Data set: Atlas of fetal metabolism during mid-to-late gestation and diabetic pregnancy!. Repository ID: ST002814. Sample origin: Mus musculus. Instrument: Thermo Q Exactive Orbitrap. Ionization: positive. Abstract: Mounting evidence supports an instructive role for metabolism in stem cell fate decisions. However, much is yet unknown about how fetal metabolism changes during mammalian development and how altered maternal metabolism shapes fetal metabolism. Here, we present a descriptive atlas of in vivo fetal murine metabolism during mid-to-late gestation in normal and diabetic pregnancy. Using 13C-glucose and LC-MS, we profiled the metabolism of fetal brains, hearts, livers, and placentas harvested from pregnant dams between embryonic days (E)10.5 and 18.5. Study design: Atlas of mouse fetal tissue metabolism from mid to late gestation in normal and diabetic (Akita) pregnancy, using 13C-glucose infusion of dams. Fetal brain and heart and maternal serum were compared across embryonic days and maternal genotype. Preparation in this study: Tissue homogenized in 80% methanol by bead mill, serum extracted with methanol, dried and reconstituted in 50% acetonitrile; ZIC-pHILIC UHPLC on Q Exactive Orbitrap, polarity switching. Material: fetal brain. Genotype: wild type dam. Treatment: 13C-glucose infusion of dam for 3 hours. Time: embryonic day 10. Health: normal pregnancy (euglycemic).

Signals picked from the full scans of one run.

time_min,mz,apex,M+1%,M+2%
6.61,149.128,3.4e4,-,-
6.61,259.092,2.6e4,-,-
6.61,187.108,1.8e4,-,-
6.61,89.035,1.7e4,-,-
6.61,186.149,1.4e4,-,-
6.61,104.075,1.2e4,-,-
6.67,202.071,1.1e5,23,20
6.67,212.179,1.1e5,-,-
6.67,286.114,7.2e4,-,-
6.67,292.035,6.1e4,-,-
6.67,413.096,3.6e4,-,-
6.67,211.088,3.5e4,-,-
6.67,204.098,2.7e4,-,-
6.67,225.073,2.4e4,-,-
6.67,167.070,2.3e4,-,-
6.67,400.116,2.0e4,-,-
6.67,198.965,1.7e4,-,-
6.67,155.044,1.6e4,-,-
6.67,214.942,1.3e4,-,-
6.67,112.076,1.2e4,-,-
6.72,256.165,1.4e5,13,-
6.72,238.092,1.2e5,-,-
6.72,322.106,1.1e5,-,-
6.72,199.036,1.0e5,-,-
6.72,220.117,7.0e4,-,-
6.72,289.048,6.5e4,-,-
6.72,718.021,6.2e4,-,-
6.72,318.938,5.7e4,-,-
6.72,716.023,5.4e4,-,-
6.72,408.143,5.0e4,-,-
6.72,258.044,4.9e4,-,-
6.72,203.091,4.7e4,-,-
6.72,212.108,4.6e4,-,-
6.72,212.074,4.6e4,-,-
6.72,176.091,4.5e4,-,-
6.72,244.118,4.0e4,-,-
6.72,721.054,3.9e4,-,-
6.72,196.007,3.9e4,-,-
6.72,722.015,3.3e4,-,-
6.72,209.987,3.1e4,-,-
6.72,444.056,2.8e4,-,-
6.72,332.075,2.8e4,-,-
6.72,216.063,2.8e4,-,-
6.72,307.059,2.7e4,-,-
6.72,126.053,2.5e4,-,-
6.72,183.044,2.2e4,-,-
6.72,356.090,2.2e4,-,-
6.72,285.046,2.2e4,-,-
6.72,446.053,2.2e4,-,-
6.72,376.341,1.9e4,-,-
6.72,242.123,1.8e4,-,-
6.72,248.112,1.7e4,-,-
6.72,168.961,1.6e4,-,-
6.72,200.962,1.5e4,-,-
6.72,82.945,1.5e4,-,-
6.72,349.994,1.3e4,-,-
6.72,163.071,1.3e4,-,-
6.72,119.045,1.2e4,-,-
6.72,202.107,1.1e4,-,-
6.78,148.097,1.3e5,-,-
6.78,719.057,1.2e5,-,-
6.78,384.149,1.2e5,15,-
6.78,198.097,1.1e5,-,-
6.78,269.976,7.3e4,-,-
6.78,210.061,7.1e4,-,-
6.78,189.106,6.5e4,-,-
6.78,312.986,6.1e4,-,-
6.78,231.097,6.0e4,-,-
6.78,192.050,5.7e4,-,-
6.78,338.050,5.6e4,-,-
6.78,304.086,5.6e4,-,-
6.78,228.108,5.3e4,-,-
6.78,391.960,5.1e4,-,-
6.78,158.081,4.7e4,-,-
6.78,165.076,4.6e4,-,-
6.78,707.075,4.5e4,-,-
6.78,228.123,4.4e4,-,-
6.78,340.047,4.2e4,-,-
6.78,178.071,3.8e4,-,-
6.78,80.948,3.8e4,-,-
6.78,220.064,3.6e4,-,-
6.78,360.139,3.6e4,-,-
6.78,401.176,3.5e4,-,-
6.78,222.097,3.1e4,-,-
6.78,292.102,3.0e4,-,-
6.78,179.040,3.0e4,-,-
6.78,204.086,2.9e4,-,-
6.78,553.058,2.9e4,-,-
6.78,336.052,2.9e4,-,-
6.78,177.043,2.9e4,-,-
6.78,138.906,2.8e4,-,-
6.78,245.113,2.6e4,-,-
6.78,226.108,2.5e4,-,-
6.78,350.102,2.2e4,-,-
6.78,173.081,2.2e4,-,-
6.78,156.984,2.2e4,-,-
6.78,205.118,2.2e4,-,-
6.78,342.044,2.2e4,-,-
6.78,79.229,2.1e4,-,-
6.78,198.011,2.1e4,-,-
6.78,141.999,2.1e4,-,-
6.78,206.133,2.0e4,-,-
6.78,79.007,2.0e4,-,-
6.78,198.112,1.9e4,-,-
6.78,282.118,1.9e4,-,-
6.78,499.056,1.8e4,-,-
6.78,79.451,1.8e4,-,-
6.78,230.114,1.8e4,-,-
6.78,174.112,1.6e4,-,-
6.78,574.093,1.6e4,-,-
6.78,215.076,1.6e4,-,-
6.78,167.034,1.3e4,-,-
6.78,151.096,1.3e4,-,-
6.78,236.113,1.1e4,-,-
6.78,151.087,9.6e3,-,-
6.78,115.076,9.5e3,-,-
6.83,212.103,1.2e5,-,-
6.83,120.100,1.2e5,-,-
6.83,229.118,9.4e4,-,-
6.83,120.051,8.8e4,-,-
6.83,276.191,8.2e4,-,-
6.83,181.033,6.8e4,-,-
6.83,148.060,5.5e4,-,-
6.83,310.113,5.3e4,-,-
6.83,218.044,4.6e4,-,-
6.83,223.081,4.4e4,-,-
6.83,274.092,4.2e4,-,-
6.83,135.066,4.0e4,-,-
6.83,218.102,3.2e4,-,-
6.83,669.179,2.9e4,-,-
6.83,210.097,2.7e4,-,-
6.83,219.098,2.6e4,-,-
6.83,221.042,2.4e4,-,-
6.83,231.116,2.2e4,-,-
6.83,162.076,2.2e4,-,-
6.83,120.084,2.1e4,-,-
6.83,219.038,2.0e4,-,-
6.83,401.214,1.9e4,-,-
6.83,199.169,1.7e4,-,-
6.83,152.983,1.7e4,-,-
6.83,174.076,1.6e4,-,-
6.83,345.002,1.4e4,-,-
6.83,150.076,1.4e4,-,-
6.83,240.107,1.3e4,-,-
6.88,290.134,1.5e5,-,-
6.88,164.029,1.4e5,-,-
6.88,193.095,1.3e5,-,-
6.88,191.102,1.2e5,-,-
6.88,209.069,6.5e4,-,-
6.88,720.018,5.2e4,-,-
6.88,179.055,4.8e4,-,-
6.88,198.043,3.8e4,-,-
6.88,233.063,3.4e4,-,-
6.88,206.072,3.4e4,-,-
6.88,121.063,3.1e4,-,-
6.88,714.027,2.4e4,-,-
6.88,221.988,1.7e4,-,-
6.88,262.143,1.6e4,-,-
6.88,260.171,1.6e4,-,-
6.88,208.118,1.5e4,-,-
6.88,330.072,1.4e4,-,-
6.88,141.091,1.3e4,-,-
6.88,232.043,1.3e4,-,-
6.88,134.118,1.3e4,-,-
6.88,229.154,1.3e4,-,-
6.88,183.149,1.2e4,-,-
6.94,263.073,1.4e5,-,-
6.94,331.153,1.3e5,-,-
6.94,219.047,1.2e5,-,-
6.94,217.068,8.6e4,-,-
6.94,120.079,8.1e4,-,-
6.94,406.131,5.9e4,-,-
6.94,362.101,5.3e4,-,-
6.94,236.073,4.0e4,-,-
6.94,358.197,3.5e4,-,-
6.94,278.018,3.3e4,-,-
6.94,346.106,2.9e4,-,-
6.94,212.069,2.6e4,-,-
6.94,241.029,1.8e4,-,-
6.94,216.086,1.7e4,-,-
6.94,182.033,1.4e4,-,-
6.99,212.010,9.6e4,-,-
6.99,212.064,9.3e4,-,-
6.99,332.090,7.7e4,-,-
6.99,247.140,5.1e4,-,-
6.99,445.164,3.8e4,-,-
6.99,141.029,2.6e4,-,-
6.99,423.182,2.3e4,-,-
6.99,143.070,1.2e4,-,-
7.05,296.065,1.5e5,-,-
7.05,383.086,1.3e5,-,-
7.05,219.134,6.1e4,-,-
7.05,405.068,2.2e4,-,-
7.05,206.102,2.0e4,-,-
7.05,71.072,1.9e4,-,-
7.05,203.048,1.7e4,-,-
7.05,309.128,1.6e4,-,-
7.10,469.197,8.3e4,-,-
7.10,258.079,7.3e4,-,-
7.10,515.212,7.3e4,-,-
7.10,92.061,6.6e4,-,-
7.10,174.087,5.7e4,-,-
7.10,86.096,4.9e4,-,-
7.10,414.064,2.9e4,-,-
7.10,196.060,2.8e4,-,-
7.10,245.149,1.8e4,-,-
7.10,332.185,1.8e4,-,-
7.15,106.087,1.4e5,-,-
7.15,283.109,8.6e4,-,-
7.15,440.060,7.7e4,-,-
7.15,245.080,7.6e4,-,-
7.15,262.103,6.4e4,-,-
7.15,343.153,6.4e4,-,-
7.15,98.984,5.8e4,-,-
7.15,163.978,3.6e4,-,-
7.15,344.073,2.5e4,-,-
7.21,258.224,9.6e4,-,-
7.21,258.168,8.8e4,-,-
7.21,258.132,8.4e4,-,-
7.21,273.018,7.7e4,-,-
7.21,104.107,7.4e4,-,-
7.21,90.032,7.0e4,-,-
7.21,127.020,4.7e4,-,-
7.21,328.186,4.5e4,-,-
7.21,124.097,3.4e4,-,-
7.21,229.085,3.0e4,-,-
7.21,400.028,2.8e4,-,-
7.21,337.109,2.8e4,-,-
7.26,389.178,1.5e5,-,-
7.26,523.047,1.5e5,-,-
7.26,258.164,1.2e5,-,-
7.26,126.037,9.8e4,-,-
7.26,90.046,7.6e4,-,-
7.26,258.049,7.4e4,-,-
7.26,301.142,6.8e4,-,-
7.26,648.059,6.1e4,-,-
7.26,90.064,5.8e4,-,-
7.26,468.108,5.3e4,-,-
7.26,90.033,5.2e4,-,-
7.26,378.046,3.9e4,-,-
7.26,398.020,2.7e4,-,-
7.31,126.059,1.5e5,-,-
7.31,126.007,1.5e5,-,-
7.31,715.127,1.3e5,-,-
7.31,127.021,1.2e5,-,-
7.31,518.091,8.8e4,-,-
7.31,126.027,8.5e4,-,-
7.31,90.078,7.3e4,-,-
7.31,72.056,6.0e4,-,-
7.31,393.077,5.5e4,-,-
7.31,87.079,4.8e4,-,-
7.31,405.208,4.8e4,-,-
7.31,751.093,4.8e4,-,-
7.31,503.060,3.6e4,-,-
7.31,525.043,2.4e4,-,-
7.31,171.138,2.4e4,-,-
7.37,167.048,1.3e5,-,-
7.37,136.021,5.7e4,-,-
7.37,217.129,3.6e4,-,-
7.37,90.044,2.7e4,-,-
7.37,212.115,2.7e4,-,-
7.37,434.333,2.3e4,-,-
7.42,129.066,1.5e5,-,-
7.42,125.984,1.2e5,-,-
7.42,102.128,6.9e4,-,-
7.42,132.104,6.4e4,-,-
7.42,126.002,5.6e4,-,-
7.42,126.041,5.0e4,-,-
7.42,87.056,3.2e4,-,-
7.42,272.091,3.2e4,-,-
7.42,230.044,3.0e4,-,-
7.42,296.116,2.9e4,-,-
7.42,130.035,2.7e4,-,-
7.47,147.052,1.5e5,-,-
7.47,147.100,1.2e5,-,-
7.47,610.085,1.1e5,19,25
7.47,559.157,8.7e4,41,-
7.47,735.099,8.0e4,-,-
7.47,147.064,7.1e4,-,-
7.47,136.061,5.6e4,-,-
7.47,334.066,5.4e4,42,-
7.47,148.099,5.1e4,-,-
7.47,132.101,4.8e4,-,-
7.47,352.083,3.8e4,-,-
7.47,212.051,3.8e4,-,-
7.47,149.131,3.6e4,-,-
7.47,130.090,3.5e4,-,-
7.47,246.022,2.4e4,-,-
7.47,212.075,2.2e4,-,-
7.53,147.084,1.1e5,-,-
7.53,123.055,1.1e5,-,-
7.53,101.071,1.1e5,-,-
7.53,147.066,9.4e4,-,-
7.53,351.080,7.9e4,-,-
7.53,789.129,7.8e4,41,-
7.53,147.062,7.7e4,-,-
7.53,147.088,7.7e4,-,-
7.53,126.005,7.0e4,-,-
7.53,156.054,6.6e4,-,-
7.53,92.017,5.8e4,-,-
7.53,669.131,5.2e4,-,-
7.53,353.086,5.0e4,-,-
7.53,426.047,4.9e4,-,-
7.53,522.120,4.8e4,-,-
7.53,757.081,4.6e4,-,-
7.53,73.790,4.3e4,-,-
7.53,508.104,3.4e4,-,-
7.53,237.037,3.1e4,-,-
7.53,594.089,2.9e4,-,-
7.53,212.078,2.6e4,-,-
7.53,189.123,2.4e4,-,-
7.53,161.092,2.3e4,-,-
7.58,321.114,1.2e5,-,-
7.58,152.093,8.3e4,-,-
7.58,171.076,7.8e4,-,-
7.58,157.074,7.5e4,-,-
7.58,156.026,6.4e4,-,-
7.58,258.075,5.7e4,-,-
7.58,130.033,3.9e4,-,-
7.58,360.055,3.9e4,-,-
7.58,507.052,3.9e4,-,-
7.58,914.143,3.3e4,-,-
7.58,469.075,2.7e4,-,-
7.58,168.069,2.7e4,-,-
7.58,225.053,2.6e4,-,-
7.58,216.086,2.6e4,-,-
7.58,116.034,2.6e4,-,-
7.58,795.056,2.2e4,-,-
7.58,85.048,2.1e4,-,-
7.58,110.014,1.8e4,-,-
7.63,146.092,1.0e5,-,-
7.63,212.087,9.6e4,-,-
7.63,190.118,9.2e4,-,-
7.63,156.098,7.8e4,-,-
7.63,382.037,5.2e4,-,-
7.63,149.103,4.1e4,-,-
7.63,163.061,3.4e4,-,-
7.63,130.054,3.1e4,-,-
7.63,367.150,2.7e4,-,-
7.63,329.004,2.5e4,-,-
7.63,201.054,2.4e4,-,-
7.63,146.081,2.3e4,-,-
7.63,323.144,2.3e4,-,-
7.63,344.065,2.2e4,-,-
7.63,149.999,2.1e4,-,-
7.63,111.075,1.8e4,-,-
7.63,244.165,1.7e4,-,-
7.68,473.119,1.2e5,21,-
7.68,144.982,9.8e4,-,-
7.68,212.059,9.5e4,-,-
7.68,220.081,8.4e4,-,-
7.68,169.986,4.5e4,-,-
7.68,167.034,4.0e4,-,-
7.68,185.032,3.5e4,-,-
7.68,344.148,3.1e4,-,-
7.68,204.134,2.9e4,-,-
7.68,112.051,2.7e4,-,-
7.68,201.123,2.3e4,-,-
7.68,219.047,2.2e4,-,-
7.68,223.091,2.0e4,-,-
7.68,222.088,1.9e4,-,-
7.68,133.044,1.8e4,-,-
7.68,428.176,1.8e4,-,-
7.68,189.113,1.4e4,-,-
7.68,272.171,1.4e4,-,-
7.74,433.105,8.1e4,-,-
7.74,156.099,7.3e4,-,-
7.74,550.159,6.9e4,-,-
7.74,156.056,6.7e4,-,-
7.74,219.097,5.8e4,-,-
7.74,146.165,5.2e4,-,-
7.74,365.105,4.7e4,-,-
7.74,119.118,3.7e4,-,-
7.74,245.113,2.8e4,-,-
7.74,169.133,1.6e4,-,-
7.74,401.247,1.6e4,-,-
7.74,203.183,1.6e4,-,-
7.74,143.107,1.5e4,-,-
7.79,212.084,1.0e5,-,-
7.79,519.178,1.0e5,-,-
7.79,250.051,8.1e4,-,-
7.79,346.046,7.6e4,-,-
7.79,657.273,3.7e4,-,-
7.79,158.117,2.1e4,-,-
7.79,299.305,1.6e4,-,-
7.84,331.068,9.8e4,-,-
7.84,360.150,7.9e4,-,-
7.84,170.042,7.6e4,-,-
7.84,238.045,6.9e4,-,-
7.84,616.174,6.4e4,35,-
7.84,86.061,6.0e4,-,-
7.84,233.076,4.9e4,-,-
7.84,146.980,4.5e4,-,-
7.84,352.101,2.8e4,-,-
7.89,148.040,1.3e5,-,-
7.89,148.012,1.3e5,-,-
7.89,148.054,1.0e5,-,-
7.89,629.251,8.7e4,-,-
7.89,86.096,7.0e4,-,-
7.89,361.154,5.0e4,-,-
